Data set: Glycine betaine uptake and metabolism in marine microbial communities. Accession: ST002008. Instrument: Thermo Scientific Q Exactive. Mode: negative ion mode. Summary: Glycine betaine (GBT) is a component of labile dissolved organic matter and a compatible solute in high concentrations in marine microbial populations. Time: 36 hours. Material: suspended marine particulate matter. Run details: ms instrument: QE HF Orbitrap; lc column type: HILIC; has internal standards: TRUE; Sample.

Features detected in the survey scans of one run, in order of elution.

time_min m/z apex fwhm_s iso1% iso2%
12.11 60.870 6.5e5 12 - -
12.12 227.998 2.0e5 8 - -
12.14 172.957 1.1e5 10 - -
12.14 129.030 7.9e4 5 - -
12.15 116.933 1.0e5 15 - -
12.17 132.029 5.6e5 13 - -
12.19 61.036 3.6e5 45 - -
12.20 61.003 3.5e5 12 - -
12.20 88.039 1.7e5 7 - -
12.20 237.125 1.5e5 6 - -
12.22 61.017 3.7e5 8 - -
12.23 227.995 2.0e5 21 - -
12.23 61.009 1.6e5 32 - -
12.23 171.138 1.4e5 36 - -
12.23 280.906 1.0e5 11 - -
12.25 72.008 1.9e5 22 - -
12.27 193.071 2.4e5 14 - -
12.27 60.977 1.4e5 22 - -
12.30 238.949 1.9e5 16 - -
12.31 147.029 6.6e5 12 - -
12.31 68.013 6.0e5 5 - -
12.31 148.051 5.5e5 4 - -
12.31 82.029 5.4e5 4 - -
12.31 107.024 3.4e5 7 - -
12.31 97.040 2.7e5 22 - -
12.31 138.066 2.5e5 9 - -
12.31 101.034 1.0e5 10 - -
12.33 171.015 6.5e5 13 - -
12.33 73.028 3.4e5 15 - -
12.33 129.018 1.1e5 9 - -
12.35 77.053 3.3e5 11 - -
12.35 157.011 1.3e5 17 - -
12.38 134.035 7.0e5 4 - -
12.38 150.066 7.0e5 4 - -
12.38 186.078 6.9e5 7 - -
12.38 175.062 6.5e5 7 - -
12.38 133.051 6.3e5 8 - -
12.38 147.067 6.1e5 6 - -
12.38 123.055 5.0e5 4 - -
12.38 189.078 4.7e5 8 - -
12.38 124.051 4.1e5 9 - -
12.38 111.055 4.0e5 12 - -
12.38 173.083 3.0e5 11 - -
12.38 173.046 2.8e5 8 - -
12.38 210.059 2.0e5 39 - -
12.38 191.057 1.4e5 9 - -
12.44 129.091 1.3e5 26 - -
12.46 214.933 9.6e4 7 - -
12.48 61.005 2.5e5 20 - -
12.48 85.028 1.5e5 63 - -
12.49 75.993 2.3e5 72 - -
12.49 114.935 1.5e5 11 - -
12.49 101.034 1.1e5 6 - -
12.49 117.928 1.0e5 9 - -
12.51 171.006 4.5e5 15 - -
12.53 181.014 2.7e5 10 - -
12.54 138.066 2.8e5 5 - -
12.54 115.039 1.8e5 7 - -
12.54 137.035 1.6e5 8 - -
12.54 161.046 1.3e5 7 - -
12.54 323.029 1.3e5 8 - -
12.54 113.035 1.1e5 9 - -
12.57 76.990 2.6e5 40 - -
12.57 72.008 1.6e5 10 - -
12.59 244.059 2.0e5 14 - -
12.61 92.049 2.0e5 83 - -
12.61 78.958 1.4e5 17 - -
12.61 100.003 1.2e5 47 - -
12.64 61.004 2.7e5 11 - -
12.64 61.998 2.0e5 7 - -
12.64 133.040 9.0e4 9 - -
12.65 91.021 2.8e5 29 - -
12.65 182.058 1.1e5 14 - -
12.69 60.870 5.4e5 6 - -
12.69 125.035 1.6e5 11 - -
12.69 114.019 1.6e5 18 - -
12.69 173.046 1.4e5 9 - -
12.69 121.040 1.4e5 11 - -
12.72 121.028 6.8e5 13 - -
12.73 352.146 5.1e5 14 - -
12.73 171.138 1.6e5 6 - -
12.73 188.954 1.4e5 27 - -
12.78 416.145 3.6e5 8 - -
12.78 375.131 2.2e5 13 - -
12.78 375.119 1.6e5 12 - -
12.78 96.959 1.4e5 8 - -
12.79 103.003 7.8e5 12 - -
12.79 60.870 7.0e5 7 - -
12.81 134.071 1.0e5 8 - -
12.84 61.998 1.9e5 12 - -
12.84 138.019 1.8e5 39 - -
12.84 105.935 1.7e5 6 - -
12.86 60.967 7.6e5 8 - -
12.86 72.992 1.4e5 12 - -
12.87 60.870 6.6e5 13 - -
12.87 162.959 1.3e5 19 - -
12.89 161.046 1.5e5 9 - -
12.90 88.003 1.6e5 56 - -
12.90 173.046 1.3e5 5 - -
12.92 108.019 2.2e5 8 - -
